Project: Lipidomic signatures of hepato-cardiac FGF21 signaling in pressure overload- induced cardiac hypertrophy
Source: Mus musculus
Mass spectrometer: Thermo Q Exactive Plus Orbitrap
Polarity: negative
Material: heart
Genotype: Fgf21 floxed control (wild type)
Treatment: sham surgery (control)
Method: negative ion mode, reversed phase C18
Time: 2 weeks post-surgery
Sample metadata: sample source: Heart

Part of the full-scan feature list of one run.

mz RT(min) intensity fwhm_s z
723.4801 16.28 1.7e5 5 2
275.1657 16.28 1.2e5 6 -
183.8969 16.28 1.2e5 8 -
340.8602 16.28 1.2e5 8 -
173.0444 16.28 1.1e5 7 -
173.8680 16.28 1.1e5 6 -
673.4822 16.28 1.1e5 77 1
175.8651 16.28 1.1e5 4 -
196.9006 16.28 1.1e5 9 -
174.8262 16.28 1.0e5 9 -
160.8915 16.28 1.0e5 6 -
197.9623 16.28 1.0e5 7 -
747.4800 16.28 9.9e4 7 2
261.9143 16.28 9.7e4 11 -
166.8338 16.28 9.6e4 8 -
164.8367 16.28 9.4e4 8 -
241.0103 16.28 9.2e4 36 -
259.1188 16.28 8.6e4 7 -
164.8880 16.28 8.4e4 11 -
169.8303 16.28 8.3e4 7 -
751.5108 16.28 7.2e4 4 2
190.8874 16.28 6.6e4 32 -
700.9895 16.28 6.3e4 6 -
257.1033 16.28 6.2e4 13 -
162.8413 16.29 2.7e5 8 -
174.8279 16.29 1.6e5 8 -
343.8533 16.29 8.5e4 10 -
213.8792 16.29 7.6e4 8 -
287.9039 16.29 6.4e4 48 -
156.8970 16.29 6.3e4 9 -
177.9021 16.29 6.3e4 10 -
399.0104 16.29 6.3e4 40 -
156.9798 16.33 2.2e5 138 -
159.9776 16.33 1.5e5 56 -
240.8706 16.33 7.1e4 12 -
245.0040 16.33 6.3e4 17 -
701.4954 16.34 2.1e5 5 2
976.8357 16.34 1.9e5 3 1
1425.9793 16.34 9.0e4 8 -
351.0092 16.34 8.9e4 41 -
179.8591 16.34 7.8e4 26 -
714.5016 16.34 6.9e4 11 2
162.8872 16.34 6.3e4 10 -
177.8589 16.36 1.2e5 26 -
212.9974 16.36 6.3e4 20 -
1439.0223 16.37 8.3e4 6 -
1456.0279 16.40 3.0e5 12 1
1438.0171 16.40 7.8e4 10 -
579.0277 16.42 6.3e4 77 -
207.1383 16.43 7.4e4 14 -
234.9996 16.44 6.5e4 80 -
1483.0465 16.45 1.2e5 10 1
876.8041 16.50 8.5e4 3 -
215.8453 16.51 1.8e5 54 -
291.0075 16.51 1.0e5 30 -
902.8195 16.51 8.4e4 4 -
199.8042 16.51 8.3e4 10 -
236.8166 16.53 1.7e5 9 -
206.9719 16.53 9.2e4 74 -
222.8403 16.53 9.0e4 8 -
244.9531 16.56 1.3e5 10 -
170.9863 16.58 1.1e5 38 -
369.0363 16.58 7.1e4 35 -
465.0180 16.58 7.1e4 59 -
229.1077 16.58 7.0e4 12 -
348.9934 16.58 6.7e4 14 -
329.9023 16.58 6.3e4 12 -
727.5112 16.58 6.2e4 4 -
201.9400 16.60 2.8e5 17 -
242.1760 16.60 2.8e5 5 -
293.1763 16.60 2.7e5 10 1
342.8557 16.60 2.6e5 7 -
162.8413 16.60 2.5e5 15 -
172.8308 16.60 2.4e5 14 -
174.8279 16.60 2.4e5 15 -
341.8580 16.60 2.2e5 12 -
198.9409 16.60 2.1e5 24 -
192.9279 16.60 2.1e5 13 -
261.9143 16.60 2.1e5 7 -
175.8650 16.60 2.0e5 5 -
203.9401 16.60 2.0e5 13 -
187.0966 16.60 1.9e5 7 -
174.8261 16.60 1.7e5 10 -
340.8600 16.60 1.6e5 8 -
201.1124 16.60 1.5e5 10 -
723.4797 16.60 1.4e5 6 2
173.0444 16.60 1.4e5 6 -
159.0650 16.60 1.3e5 11 -
215.0919 16.60 1.2e5 17 -
169.8303 16.60 1.2e5 8 -
747.4802 16.60 1.2e5 5 2
164.8367 16.60 1.1e5 9 -
156.8936 16.60 1.1e5 10 -
701.4953 16.60 8.9e4 4 -
173.8302 16.60 8.8e4 7 -
185.8940 16.60 8.7e4 7 -
387.0268 16.60 8.4e4 64 -
196.9006 16.60 7.8e4 8 -
166.8354 16.60 7.7e4 8 -
186.8456 16.60 7.5e4 8 -
333.8257 16.60 7.4e4 6 -
243.1237 16.60 7.0e4 6 -
199.0967 16.60 6.9e4 57 -
337.0299 16.60 6.9e4 44 -
447.0277 16.60 6.8e4 46 -
753.5266 16.60 6.6e4 4 2
238.8699 16.60 6.3e4 12 -
197.9623 16.62 2.3e5 7 -
183.8969 16.62 2.2e5 6 -
164.8383 16.62 2.1e5 13 -
275.1657 16.62 1.6e5 6 -
156.8970 16.62 1.4e5 7 -
180.9721 16.62 1.2e5 5 -
162.8923 16.62 1.1e5 11 -
373.0109 16.62 1.1e5 169 -
226.9945 16.62 1.0e5 177 -
243.1601 16.62 1.0e5 6 -
251.8853 16.62 9.9e4 7 -
245.1029 16.62 9.8e4 8 -
469.0295 16.62 9.0e4 20 -
451.0394 16.62 8.0e4 43 -
405.2684 16.62 7.9e4 3 -
162.9126 16.62 7.9e4 13 -
273.0170 16.62 7.5e4 98 -
215.1283 16.62 7.5e4 10 -
201.0760 16.62 7.3e4 9 -
437.0234 16.62 7.1e4 122 -
199.8637 16.62 6.8e4 17 -
228.9042 16.62 6.7e4 17 -
173.9250 16.62 6.4e4 6 -
206.9417 16.63 1.7e5 17 -
173.0808 16.63 1.4e5 7 -
332.8273 16.63 1.1e5 10 -
164.8879 16.63 1.1e5 10 -
194.9234 16.63 1.0e5 9 -
331.8294 16.63 9.6e4 8 -
415.0216 16.63 7.3e4 79 -
191.8559 16.64 2.3e5 15 -
322.7982 16.64 8.8e4 13 -
748.4843 16.64 8.1e4 6 -
239.0923 16.64 7.3e4 61 -
200.1185 16.65 7.3e4 131 -
419.0330 16.65 7.2e4 43 -
723.4980 16.65 6.4e4 86 -
160.9727 16.66 1.5e5 77 -
353.0247 16.66 6.4e4 58 -
1432.0264 16.67 7.1e4 8 1
243.8535 16.67 6.2e4 9 -
289.8439 16.71 7.5e4 12 -
341.8849 16.73 1.2e5 45 -
339.0089 16.73 7.4e4 29 -
314.8609 16.73 6.9e4 31 -
185.9102 16.74 1.5e5 8 -
231.8012 16.74 8.0e4 18 -
1458.0410 16.74 6.6e4 11 1
280.9141 16.74 6.3e4 4 -
218.9880 16.75 1.2e5 58 -
283.7817 16.78 6.4e4 42 -
277.8749 16.79 2.2e5 89 -
473.0047 16.79 6.5e4 42 -
220.8324 16.83 9.2e4 78 -
246.8948 16.85 1.1e5 26 -
904.8350 16.86 1.3e5 4 1
222.8403 16.87 1.2e5 17 -
217.9004 16.88 2.4e5 37 -
287.8467 16.88 1.0e5 13 -
930.8512 16.88 9.4e4 3 1
356.9149 16.88 6.6e4 23 -
601.0301 16.88 6.6e4 40 -
202.8563 16.90 2.8e5 33 -
235.8197 16.90 1.3e5 12 -
316.8629 16.90 1.1e5 14 -
322.7981 16.90 9.4e4 10 -
331.8292 16.90 9.0e4 10 -
211.8191 16.90 7.3e4 11 -
174.9549 16.91 2.8e5 8 -
164.8383 16.91 2.3e5 8 -
242.1760 16.91 2.2e5 7 -
342.8555 16.91 2.0e5 7 -
193.8528 16.91 1.7e5 9 -
341.8579 16.91 1.7e5 8 -
340.8602 16.91 1.5e5 6 -
224.8809 16.91 1.4e5 6 -
175.8650 16.91 1.4e5 5 -
213.9103 16.91 1.3e5 17 -
355.0204 16.91 1.1e5 101 -
723.4795 16.91 1.1e5 5 2
169.8303 16.91 9.7e4 7 -
176.8249 16.91 8.7e4 7 -
243.8535 16.91 8.6e4 7 -
159.8926 16.91 8.2e4 6 -
487.0203 16.91 7.9e4 80 -
183.9161 16.91 7.6e4 10 -
157.0494 16.91 7.4e4 10 -
273.1347 16.91 6.6e4 29 -
240.8706 16.91 6.2e4 9 -
162.8412 16.93 2.3e5 7 -
183.8969 16.93 2.3e5 6 -
187.0966 16.93 2.1e5 7 -
173.8679 16.93 1.9e5 6 -
275.1656 16.93 1.7e5 6 -
226.9087 16.93 1.6e5 9 -
174.8261 16.93 1.3e5 10 -
314.7665 16.93 1.3e5 11 -
332.8272 16.93 1.3e5 7 -
251.8853 16.93 1.2e5 7 -
173.0444 16.93 1.2e5 6 -
218.9880 16.93 1.1e5 15 -
183.9256 16.93 1.0e5 6 -
201.8471 16.93 1.0e5 12 -
180.9721 16.93 1.0e5 5 -
166.8338 16.93 9.9e4 6 -
323.0139 16.93 9.6e4 102 -
260.8991 16.93 9.6e4 29 -
391.0019 16.93 8.9e4 125 -
185.8939 16.93 8.2e4 6 -
305.0232 16.93 7.7e4 38 -
501.0362 16.93 7.4e4 23 -
227.9065 16.93 6.8e4 33 -
332.9986 16.93 6.7e4 155 -
227.0920 16.93 6.7e4 8 -
209.8220 16.94 1.5e5 32 -
261.9142 16.94 1.5e5 6 -
241.8563 16.94 1.4e5 7 -
213.8649 16.94 1.3e5 9 -
182.9183 16.94 8.9e4 11 -
339.7883 16.94 8.0e4 37 -
162.8872 16.94 7.5e4 7 -
505.0109 16.94 7.4e4 22 -
329.9021 16.94 7.4e4 7 -
198.8963 16.94 7.1e4 11 -
223.9841 16.94 7.0e4 6 -
358.9954 16.94 6.9e4 50 -
244.9852 16.94 6.9e4 71 -
229.9006 16.94 6.6e4 10 -
237.8709 16.94 6.6e4 5 -
338.7903 16.94 6.6e4 27 -
248.9603 16.94 6.3e4 5 -
191.8558 16.95 2.1e5 8 -
199.8483 16.95 1.7e5 30 -
268.8757 16.95 1.4e5 8 -
156.8970 16.95 1.2e5 7 -
210.9159 16.95 9.4e4 13 -
166.8353 16.95 7.6e4 9 -
747.4799 16.95 7.2e4 3 -
174.8278 16.96 2.6e5 8 -
256.9064 16.96 1.7e5 33 -
312.7694 16.96 1.4e5 9 -
294.9505 16.96 1.3e5 12 -
229.8041 16.96 1.2e5 25 -
244.9168 16.96 9.0e4 13 -
397.8896 16.96 6.6e4 5 -
226.9624 16.96 6.3e4 25 -
314.8660 16.97 2.6e5 35 -
164.8879 16.97 8.8e4 8 -
279.8720 17.00 8.6e4 47 -
192.9885 17.00 8.2e4 48 -
423.0080 17.01 8.1e4 102 -
262.9951 17.04 7.0e4 58 -
353.0048 17.05 6.9e4 68 -
401.8813 17.06 1.8e5 35 -
443.8237 17.06 9.2e4 15 -
339.0088 17.07 6.4e4 15 -
402.8815 17.10 6.2e4 51 -
221.8292 17.16 1.3e5 41 -
932.8668 17.17 9.1e4 3 1
356.9996 17.18 6.7e4 18 -
185.9102 17.21 1.3e5 6 -
188.9971 17.21 6.9e4 89 -
253.7938 17.25 1.6e5 8 -
164.8383 17.25 1.6e5 6 -
236.8166 17.25 1.3e5 6 -
294.9505 17.25 1.2e5 6 -
173.8680 17.25 7.1e4 4 -
198.8963 17.25 6.8e4 5 -
200.8872 17.25 6.3e4 8 -
174.8279 17.26 2.0e5 7 -
191.8558 17.26 1.9e5 6 -
162.8412 17.26 1.8e5 6 -
197.9623 17.26 1.5e5 4 -
213.8649 17.26 1.1e5 5 -
241.8564 17.26 9.9e4 5 -
200.8919 17.26 9.5e4 7 -
261.9143 17.26 8.9e4 5 -
166.8338 17.26 8.3e4 4 -
169.8304 17.26 7.1e4 6 -
275.1656 17.26 6.2e4 3 -
599.0344 17.26 6.2e4 16 -
218.8769 17.27 3.0e5 6 1
193.8528 17.27 1.8e5 6 -
183.8969 17.27 1.2e5 4 -
174.8261 17.27 9.4e4 7 -
338.7904 17.27 6.6e4 8 -
216.9335 17.27 6.2e4 9 -
356.9149 17.27 6.2e4 6 -
157.8997 17.28 1.2e5 53 -
249.8919 17.28 1.1e5 13 -
294.8968 17.28 1.1e5 35 -
255.7909 17.28 9.2e4 8 -
231.8011 17.28 6.9e4 7 -
265.0107 17.29 7.4e4 99 -
162.9976 17.31 6.9e4 114 -
371.0152 17.32 6.4e4 86 -
276.9917 17.35 6.6e4 130 -
186.9978 17.38 7.9e4 71 -
218.9880 17.41 1.2e5 25 -
445.8208 17.47 6.6e4 21 -
218.9880 17.51 1.1e5 8 -
164.8383 17.53 7.6e4 14 -
217.9004 17.55 1.5e5 6 -
224.8809 17.56 1.3e5 5 -
218.9880 17.67 1.1e5 8 -
164.8381 17.70 6.4e4 4 -
180.9883 17.71 9.3e4 170 -
164.8383 17.97 6.3e4 5 -
263.7724 18.02 1.2e5 70 -
443.8238 18.05 7.1e4 60 -
225.7980 18.07 6.7e4 62 -
1190.0643 18.16 2.5e5 4 1
164.8381 18.16 6.3e4 3 -
160.8409 18.18 6.3e4 76 -
164.8382 18.19 7.4e4 3 -
218.9880 18.20 9.6e4 4 -
321.8147 18.26 2.1e5 70 -
319.8175 18.26 2.0e5 66 -
207.1383 18.29 1.6e5 101 -
261.7753 18.30 1.3e5 53 1
194.9878 18.34 7.7e4 182 -
218.9881 18.38 1.0e5 8 -
1304.1321 18.39 6.6e4 3 1
164.8382 18.42 1.1e5 7 -
155.8644 18.43 2.4e5 50 -
162.8413 18.43 1.1e5 13 -
609.5583 18.43 9.0e4 57 -
217.9005 18.43 7.6e4 5 -
181.8365 18.43 6.4e4 5 -
222.8839 18.44 2.7e5 5 -
201.8012 18.45 2.3e5 62 -
505.3332 18.45 8.7e4 77 -
268.9858 18.50 7.2e4 162 -
218.9881 18.54 9.5e4 14 -
164.8382 18.58 7.5e4 4 -
1326.1878 18.59 3.0e5 3 1
286.0108 18.59 7.1e4 5 -
224.8810 18.59 7.0e4 6 -
581.5273 18.60 1.3e5 49 -
297.1534 18.62 1.9e5 71 -
193.8147 18.62 1.1e5 59 -
164.8383 18.62 1.0e5 4 -
633.5586 18.62 6.4e4 53 -
265.1482 18.63 9.4e4 48 -
340.2040 18.65 7.7e4 60 -
379.2694 18.65 1.0e5 69 -
218.9880 18.69 1.0e5 5 -
164.8384 18.69 8.3e4 13 -
177.8590 18.70 6.2e4 41 -
218.9880 18.72 9.7e4 6 -
326.1884 18.73 1.1e5 85 -
459.3276 18.74 8.8e4 71 -
180.8585 18.75 8.6e4 51 -
325.1809 18.80 8.1e4 70 -
422.3285 18.97 1.7e5 5 1
450.3596 18.97 8.4e4 3 -
187.9409 18.98 1.7e5 10 -
197.8514 18.99 2.9e5 2 -
195.8544 18.99 2.3e5 2 -
174.8279 18.99 2.2e5 2 -
172.8308 18.99 1.7e5 2 -
174.8262 18.99 1.2e5 2 -
199.8483 18.99 1.0e5 2 -
199.8503 18.99 8.5e4 2 -
221.0242 18.99 8.3e4 4 -
206.9720 19.00 2.0e5 4 -
180.9721 19.02 1.3e5 5 -
328.9045 19.02 7.2e4 8 -
152.9957 19.02 6.5e4 7 -
316.9484 19.03 2.3e5 3 -
384.9362 19.03 1.9e5 4 -
452.9234 19.03 1.8e5 3 -
520.9107 19.03 1.7e5 3 -
588.8985 19.03 1.7e5 3 -
396.8917 19.03 1.2e5 6 -
656.8862 19.03 1.1e5 3 -
724.8735 19.03 6.8e4 3 -
465.8766 19.03 6.6e4 7 -
532.8666 19.03 6.2e4 5 -
218.9881 19.06 9.2e4 21 -
329.9024 19.07 1.0e5 11 -
261.9142 19.07 9.2e4 17 -
226.9625 19.07 8.8e4 11 -
249.9781 19.09 2.9e5 3 -
235.9258 19.09 1.6e5 3 -
356.9149 19.10 1.1e5 13 -
157.8997 19.12 9.0e4 21 -
338.9463 19.12 6.5e4 10 -
326.8888 19.13 2.9e5 13 -
222.8402 19.13 2.3e5 13 -
243.9134 19.13 1.0e5 13 -
301.9558 19.13 9.2e4 9 -
283.7816 19.13 8.5e4 12 -
